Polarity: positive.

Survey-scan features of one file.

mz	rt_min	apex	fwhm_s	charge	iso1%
435.353	16.23	9.3e1	11	-	-
411.348	16.23	7.5e1	4	-	-
686.629	16.23	6.3e1	8	-	-
704.669	16.23	5.3e1	3	-	-
389.272	16.23	4.7e1	3	-	-
615.499	16.24	1.5e2	4	-	-
518.446	16.24	1.4e2	5	-	-
636.611	16.24	1.4e2	8	-	-
569.562	16.24	9.8e1	30	-	-
519.453	16.24	9.4e1	4	-	-
467.419	16.24	8.7e1	15	-	-
435.357	16.24	8.6e1	7	-	-
473.354	16.24	8.2e1	5	-	-
461.363	16.24	8.0e1	11	-	-
698.596	16.24	7.5e1	4	-	-
446.333	16.24	7.1e1	5	-	-
703.516	16.24	6.6e1	5	-	-
659.601	16.24	5.9e1	5	-	-
740.625	16.24	5.0e1	5	-	-
662.626	16.24	1.2e2	41	1	48
513.403	16.24	9.8e1	23	-	-
447.349	16.24	9.6e1	19	-	-
391.284	16.24	8.9e1	12	-	-
481.436	16.24	8.4e1	6	-	-
499.384	16.24	7.9e1	17	-	-
617.565	16.24	7.0e1	4	-	-
556.554	16.24	6.9e1	4	-	-
515.417	16.24	6.5e1	3	-	-
393.308	16.24	4.9e1	6	-	-
353.275	16.24	4.6e1	4	-	-
215.125	16.24	4.1e1	4	-	-
581.558	16.25	1.4e2	61	-	-
575.509	16.25	1.2e2	3	-	-
479.412	16.25	1.1e2	6	-	-
609.584	16.25	9.8e1	4	-	-
613.503	16.25	9.7e1	6	-	-
495.453	16.25	9.4e1	11	-	-
453.395	16.25	8.6e1	4	-	-
616.444	16.25	8.3e1	6	-	-
746.534	16.25	8.2e1	15	-	-
139.989	16.25	7.6e1	14	-	-
500.409	16.25	7.2e1	4	-	-
470.458	16.25	7.1e1	8	-	-
436.368	16.25	7.1e1	4	-	-
647.599	16.25	6.8e1	16	-	-
527.516	16.25	6.6e1	2	-	-
415.290	16.25	6.4e1	21	-	-
355.287	16.25	5.9e1	6	-	-
102.091	16.25	3.7e1	7	-	-
634.597	16.26	1.5e2	8	-	-
512.397	16.26	1.3e2	25	-	-
571.448	16.26	1.2e2	13	-	-
507.442	16.26	1.1e2	5	-	-
478.421	16.26	1.1e2	13	-	-
670.582	16.26	9.2e1	6	1	56
678.649	16.26	8.7e1	10	-	-
642.188	16.26	8.0e1	2	-	-
273.162	16.26	7.6e1	38	-	-
637.624	16.26	7.6e1	8	-	-
514.416	16.26	7.2e1	8	-	-
462.389	16.26	5.9e1	8	-	-
649.623	16.26	5.7e1	4	-	-
617.436	16.26	5.6e1	4	-	-
371.093	16.26	4.7e1	4	-	-
605.560	16.27	1.4e2	5	-	-
357.252	16.27	1.2e2	20	-	-
697.410	16.27	1.2e2	5	-	-
626.556	16.27	1.1e2	4	-	-
476.398	16.27	8.5e1	6	-	-
543.426	16.27	8.3e1	7	-	-
474.381	16.27	6.4e1	8	-	-
666.646	16.27	6.1e1	4	-	-
611.606	16.27	5.8e1	9	-	-
456.436	16.27	5.5e1	2	-	-
513.510	16.27	4.9e1	3	-	-
644.194	16.27	4.4e1	2	-	-
660.467	16.27	4.3e1	6	-	-
402.280	16.27	4.3e1	11	-	-
243.879	16.27	4.2e1	4	-	-
697.421	16.28	1.3e2	3	-	-
603.540	16.28	1.1e2	6	-	-
555.545	16.28	9.6e1	10	-	-
969.632	16.28	5.4e1	6	-	-
692.669	16.28	5.0e1	5	-	-
438.379	16.29	1.3e2	11	-	-
663.195	16.30	1.4e2	5	1	37
571.457	16.30	8.5e1	2	-	-
790.564	16.30	5.4e1	9	-	-
678.259	16.30	1.3e2	5	1	43
498.487	16.30	1.1e2	11	-	-
687.245	16.30	9.6e1	5	1	66
696.277	16.30	6.3e1	4	-	-
706.256	16.30	5.8e1	5	-	-
677.243	16.30	4.7e1	6	-	-
397.335	16.30	4.7e1	6	-	-
659.249	16.30	4.6e1	4	-	-
1404.423	16.30	3.8e1	3	-	-
1277.498	16.31	1.1e2	4	1	89
646.264	16.31	9.0e1	4	1	61
964.681	16.31	8.8e1	4	-	-
